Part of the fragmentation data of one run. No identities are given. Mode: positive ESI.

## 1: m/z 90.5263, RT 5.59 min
56.965;100
58.505;17
67.510;30
76.516;8
79.018;10

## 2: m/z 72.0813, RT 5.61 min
55.055;45
57.058;18
72.081;100

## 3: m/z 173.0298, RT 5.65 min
60.987;11
78.998;10
80.993;9
90.904;8
97.008;12
99.004;47
104.009;6
122.019;100
132.004;22
149.940;5
150.014;93

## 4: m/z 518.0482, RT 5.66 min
56.965;100
84.960;14
88.937;10
98.976;38
116.986;17
118.948;12
226.057;8
228.036;12
244.068;68
262.078;19
286.078;14
294.050;8
302.073;84
320.084;44

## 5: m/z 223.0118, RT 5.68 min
133.052;7
146.060;23
158.970;12
174.985;8
176.980;100
190.032;4
194.991;14
199.996;35

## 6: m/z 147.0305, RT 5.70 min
55.055;7
56.058;7
60.987;10
61.011;5
64.928;8
78.998;12
83.069;4
97.008;21
122.019;7
123.964;6
124.015;100
142.025;12
147.030;5

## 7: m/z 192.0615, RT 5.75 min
68.983;17
82.014;14
86.993;37
99.004;11
100.025;52
105.004;46
105.070;6
110.009;8
118.035;9
123.965;5
128.019;100
146.030;14
151.035;4
169.035;6

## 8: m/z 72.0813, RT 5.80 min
55.055;42
57.058;17
72.081;100

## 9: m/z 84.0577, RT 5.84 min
50.032;7
52.916;6
53.003;19
56.050;57
67.942;6
84.056;100

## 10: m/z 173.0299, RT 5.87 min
60.987;8
78.998;9
80.993;8
90.904;7
97.008;13
99.004;47
104.009;5
122.019;100
132.004;18
149.940;5
150.014;89

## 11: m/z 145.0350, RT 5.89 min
60.987;22
62.930;5
78.998;18
97.008;17
121.966;6
122.019;100

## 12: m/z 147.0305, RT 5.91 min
55.055;4
56.058;6
60.987;10
64.928;8
78.998;12
97.008;20
122.019;5
123.965;8
124.015;100
142.025;13
147.031;5

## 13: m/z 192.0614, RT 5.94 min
68.983;20
82.014;12
86.993;26
100.025;35
105.004;33
110.009;10
118.035;11
123.964;6
128.019;100
146.030;18
151.035;5
169.034;4

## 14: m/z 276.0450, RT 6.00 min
58.961;12
60.987;15
68.998;25
69.034;38
97.008;27
99.004;24
125.019;12
166.993;29
167.029;100
191.029;16
209.040;11
234.952;12
235.019;77
253.030;12

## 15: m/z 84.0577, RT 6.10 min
56.050;54
67.055;3
84.056;100

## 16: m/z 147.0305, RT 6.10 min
55.055;5
56.058;6
60.987;11
61.011;4
64.928;8
78.998;13
97.008;22
119.069;11
122.019;6
123.964;7
124.015;100
142.025;11
147.031;6

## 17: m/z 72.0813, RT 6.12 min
55.055;41
57.058;15
72.081;100

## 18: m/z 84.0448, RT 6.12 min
56.050;19
57.053;1
64.912;1
73.046;1
84.045;100

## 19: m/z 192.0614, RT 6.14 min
65.039;6
68.983;19
82.014;13
86.993;28
90.042;8
100.025;41
105.004;34
110.009;10
118.035;12
123.965;7
128.019;100
146.030;15
151.035;5
164.042;6

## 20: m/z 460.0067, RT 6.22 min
56.965;21
98.976;100
116.986;50
134.996;12
158.996;15
177.007;8
228.036;7
244.031;5
262.042;15
332.962;23

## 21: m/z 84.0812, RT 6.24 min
53.003;8
55.049;4
56.050;100
60.908;4
84.081;26

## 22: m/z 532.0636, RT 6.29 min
56.965;100
84.960;11
88.937;13
98.976;27
102.953;6
116.986;13
118.948;11
240.073;8
242.052;12
258.083;67
276.094;13
300.094;10
316.089;81
334.099;21

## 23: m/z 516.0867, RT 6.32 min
180.087;25
194.103;33
196.118;47
240.102;32
242.106;63
256.080;18
260.116;82
274.090;53
276.111;16
292.088;100
300.111;48
312.111;21
318.122;24
436.143;40

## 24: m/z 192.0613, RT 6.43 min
68.983;18
82.014;12
86.993;31
100.025;39
105.004;32
110.009;9
118.035;10
123.014;4
123.964;7
128.019;100
146.030;15
151.035;8
169.035;6

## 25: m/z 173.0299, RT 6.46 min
60.987;7
78.998;10
80.993;7
90.904;5
97.008;14
99.004;49
104.009;4
122.019;100
132.004;18
150.014;84
173.030;4

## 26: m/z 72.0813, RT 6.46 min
55.055;41
57.058;17
72.081;100

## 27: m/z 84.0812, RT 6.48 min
56.050;100
58.084;5
69.894;5
84.081;15

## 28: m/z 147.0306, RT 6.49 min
56.058;5
60.987;9
64.928;8
78.998;12
91.055;5
97.008;22
122.019;5
123.964;10
124.015;100
142.025;12
147.031;6

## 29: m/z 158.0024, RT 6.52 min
56.965;7
60.987;7
70.066;6
78.998;35
97.008;100
106.992;30
125.003;89

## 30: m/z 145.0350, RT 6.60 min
60.987;17
62.930;8
78.998;20
97.008;22
121.966;10
122.019;100

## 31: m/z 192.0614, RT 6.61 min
68.983;18
82.014;10
86.993;24
100.025;33
105.004;31
110.009;8
118.035;8
123.965;7
128.019;81
128.050;16
146.030;19
146.060;100
147.063;8
174.055;7

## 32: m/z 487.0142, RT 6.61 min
56.965;14
97.938;6
98.976;34
116.986;16
130.065;100
332.962;5
342.973;13

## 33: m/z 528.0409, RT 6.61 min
56.965;15
97.938;7
98.976;41
116.986;19
130.065;100
134.996;5
158.996;4
231.044;5
289.049;5
305.026;6
332.962;9
342.973;22

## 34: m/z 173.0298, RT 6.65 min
60.987;7
78.998;8
80.993;8
97.008;14
99.004;50
104.009;4
122.019;100
129.057;19
132.004;17
150.014;87
156.068;6
161.047;6
173.029;60

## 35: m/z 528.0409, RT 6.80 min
56.965;18
97.938;6
98.976;44
116.986;20
130.065;100
134.997;5
158.996;4
231.044;4
255.044;4
305.026;4
316.986;4
332.962;7
342.972;23

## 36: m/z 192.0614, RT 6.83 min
68.983;18
82.014;12
86.993;28
100.025;39
105.004;31
110.009;10
118.035;9
123.014;5
123.964;6
128.019;100
146.030;15
151.035;7

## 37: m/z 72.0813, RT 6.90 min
55.055;41
57.058;17
72.081;100

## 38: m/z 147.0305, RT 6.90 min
60.987;10
64.928;9
78.998;13
97.008;21
123.964;12
124.015;100
142.025;10
147.031;8

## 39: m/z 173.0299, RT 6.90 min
60.987;12
78.998;10
80.993;13
90.904;5
97.008;8
99.004;47
104.009;7
122.019;100
132.004;22
150.014;87

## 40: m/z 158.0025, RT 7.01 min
56.965;5
60.987;4
63.003;5
70.066;4
78.998;29
97.008;100
106.992;22
120.024;4
125.003;80
148.018;4

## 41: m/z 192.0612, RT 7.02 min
56.965;5
68.983;20
82.014;11
86.993;28
100.025;48
105.004;34
110.009;9
118.035;11
123.964;6
128.019;100
146.030;20
151.035;8

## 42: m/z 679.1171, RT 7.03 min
56.965;9
287.022;4
325.001;9
343.012;30
361.023;100
379.033;8
487.055;18
507.081;7

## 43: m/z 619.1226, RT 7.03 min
313.029;7
329.023;5
331.039;100
347.034;96
367.038;7
370.050;5
371.034;34
375.029;5
383.034;14
397.049;27
409.049;6
425.044;26
455.054;6
473.095;10

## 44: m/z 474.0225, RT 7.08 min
56.965;21
98.976;100
116.986;41
134.996;10
158.996;9
177.007;6
242.052;5
258.047;9
276.057;26
332.962;20

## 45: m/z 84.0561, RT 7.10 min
56.050;53
56.088;3
63.956;2
64.911;2
84.056;100

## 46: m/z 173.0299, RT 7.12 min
60.987;8
78.998;8
80.993;8
90.904;4
97.008;10
99.004;46
104.009;5
122.019;100
132.004;19
150.014;84
173.030;4

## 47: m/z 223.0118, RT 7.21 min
98.976;7
116.986;4
144.044;9
145.048;4
158.970;8
158.996;4
174.985;8
176.980;100
194.991;15
199.996;36

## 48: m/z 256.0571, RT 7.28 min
56.965;100
84.960;8
100.991;10
110.975;8
111.979;6
128.986;9
146.996;6
162.991;8
165.007;12
176.938;6
190.986;16
191.989;14
208.997;27
210.000;20

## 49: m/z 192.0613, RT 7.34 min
60.958;6
68.983;20
82.014;16
86.993;34
100.025;42
105.004;31
110.009;11
118.035;10
123.014;4
123.964;6
128.019;100
140.030;4
146.030;18
151.035;9

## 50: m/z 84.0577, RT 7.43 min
56.050;68
79.040;3
84.056;100

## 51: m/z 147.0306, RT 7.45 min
60.987;13
64.928;13
78.998;14
91.055;6
97.008;18
119.086;4
122.019;4
123.964;13
124.015;100
142.025;11
147.031;7

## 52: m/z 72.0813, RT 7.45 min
55.055;41
57.058;15
72.081;100

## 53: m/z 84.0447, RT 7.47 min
56.050;19
67.030;1
84.045;100

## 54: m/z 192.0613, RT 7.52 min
68.983;19
82.014;11
86.993;30
100.025;44
105.004;38
110.009;10
118.035;12
123.014;5
123.965;8
128.019;100
146.030;15
151.035;7

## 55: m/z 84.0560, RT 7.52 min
56.050;54
58.021;3
68.948;3
84.056;100

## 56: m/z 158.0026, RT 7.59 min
56.965;8
70.066;5
78.998;30
97.008;100
106.992;21
120.024;6
125.003;74
148.018;5

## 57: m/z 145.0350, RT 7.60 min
60.987;22
62.930;11
78.998;17
97.008;16
121.966;14
122.019;100

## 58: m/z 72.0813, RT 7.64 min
55.055;42
57.058;17
72.081;100

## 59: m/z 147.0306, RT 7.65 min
60.987;12
64.928;14
78.998;13
97.008;17
119.086;4
122.019;5
123.964;14
124.015;100
142.025;11
147.031;8

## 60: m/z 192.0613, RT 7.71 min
68.983;15
82.014;12
86.993;31
100.025;42
105.004;35
110.009;10
118.035;12
123.964;5
128.019;100
146.030;14
151.035;7

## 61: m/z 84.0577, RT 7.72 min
56.050;67
74.016;3
84.056;100

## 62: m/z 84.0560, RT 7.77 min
53.921;3
56.050;63
84.056;100

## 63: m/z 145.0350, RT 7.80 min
60.987;16
62.930;13
78.998;19
97.008;23
121.966;13
122.019;100
145.035;4

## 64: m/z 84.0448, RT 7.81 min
56.050;17
66.045;1
78.050;1
84.045;100

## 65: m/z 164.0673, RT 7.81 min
62.991;15
71.991;13
77.006;20
82.014;22
100.025;100
105.037;87
118.035;33
123.040;9

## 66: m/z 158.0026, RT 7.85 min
56.965;5
63.003;5
70.066;5
78.998;36
97.008;100
106.992;31
120.024;4
125.003;79
148.018;5

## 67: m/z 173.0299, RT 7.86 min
60.987;11
78.998;9
80.993;13
97.008;10
99.004;46
104.009;7
122.019;100
132.004;22
150.014;88
173.030;5

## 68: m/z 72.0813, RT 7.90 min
55.055;45
57.058;17
72.081;100

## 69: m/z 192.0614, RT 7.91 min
68.953;4
68.983;20
82.014;12
86.993;31
100.025;43
105.004;39
110.009;8
118.035;11
123.964;5
128.019;100
146.030;18
151.035;9

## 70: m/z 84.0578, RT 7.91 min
56.050;64
67.030;4
72.058;3
75.027;3
84.056;100

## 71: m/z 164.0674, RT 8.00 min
82.014;16
91.055;4
100.025;100
105.037;16
118.035;39
123.040;10
136.076;18
149.023;5
164.070;6

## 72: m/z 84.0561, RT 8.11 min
56.050;71
78.051;3
84.056;100

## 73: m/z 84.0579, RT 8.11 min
56.050;63
84.056;100

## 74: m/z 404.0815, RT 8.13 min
91.055;52
119.049;43
147.044;32
157.011;10
175.039;36
205.035;6
207.065;100
224.053;6
229.047;15
239.076;9
283.066;8
301.056;16
319.066;10
337.076;6

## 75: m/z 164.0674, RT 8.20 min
82.014;16
100.025;100
105.037;8
118.035;38
123.040;10
141.051;5

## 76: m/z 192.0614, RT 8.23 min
68.983;14
82.014;13
86.993;31
100.025;42
105.004;33
110.009;9
118.035;12
123.014;4
123.965;5
128.019;100
146.030;15
151.035;9

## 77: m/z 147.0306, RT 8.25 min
60.987;8
64.928;11
78.998;12
97.008;21
122.019;5
123.964;10
124.015;100
142.025;10
147.031;9

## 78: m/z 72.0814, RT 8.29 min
55.055;40
57.058;16
72.081;100

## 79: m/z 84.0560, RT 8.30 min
54.083;3
56.050;71
74.967;3
77.900;3
84.056;100

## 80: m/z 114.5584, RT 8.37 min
62.024;21
71.030;100
100.025;6

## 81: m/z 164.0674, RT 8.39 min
82.014;13
100.025;100
118.035;35
123.040;11
141.051;5

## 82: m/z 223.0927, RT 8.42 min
71.991;4
114.037;9
158.970;12
174.985;8
176.981;100
181.986;4
194.991;15
199.996;37

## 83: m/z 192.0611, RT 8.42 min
68.983;18
82.014;12
86.993;30
100.025;41
105.004;34
110.009;8
118.035;10
123.014;6
128.019;100
146.030;14
151.035;11

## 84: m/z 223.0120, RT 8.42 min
71.991;6
114.037;10
158.970;9
174.985;8
176.980;100
194.991;15
199.996;37

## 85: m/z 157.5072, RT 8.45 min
55.055;100
55.935;12
56.965;10
70.958;24
72.938;51
78.998;13
90.948;11
97.008;42
111.985;33
113.964;59
125.003;32
131.920;17
131.974;25
149.931;16

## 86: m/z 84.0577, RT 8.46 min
50.009;3
50.941;3
56.050;62
66.931;3
84.056;100

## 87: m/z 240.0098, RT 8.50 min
55.055;93
56.965;5
65.006;7
71.991;61
114.037;28
119.053;30
142.975;6
144.991;42
181.027;30
199.038;100
222.054;9
240.010;55

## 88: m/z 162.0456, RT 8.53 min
55.055;100
58.998;7
78.968;29
100.025;30
102.970;8
112.041;15
117.981;7
118.035;8
120.981;24
121.019;16
130.025;71
135.991;15
138.991;9
146.012;35

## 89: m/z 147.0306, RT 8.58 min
60.987;10
64.928;12
78.998;13
97.008;20
122.019;4
123.964;12
124.015;100
142.025;11
147.031;10

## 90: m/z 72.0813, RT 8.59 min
55.055;38
57.058;15
72.081;100

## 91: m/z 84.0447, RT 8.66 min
50.942;1
56.050;18
84.045;100

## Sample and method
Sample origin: Arabidopsis thaliana
MS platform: Q Exactive
Study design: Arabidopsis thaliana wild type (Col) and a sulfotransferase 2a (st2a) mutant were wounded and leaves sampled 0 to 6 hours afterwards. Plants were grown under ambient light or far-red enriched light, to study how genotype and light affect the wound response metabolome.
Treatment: wounding
Method: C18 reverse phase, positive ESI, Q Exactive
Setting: ambient light
Time: 6 h after wounding
Genotype: sulfotransferase 2a mutant
Extract: methanol-water (1:1)
Material: leaves
Study: Athaliana WT mutant 0-6h positive mode
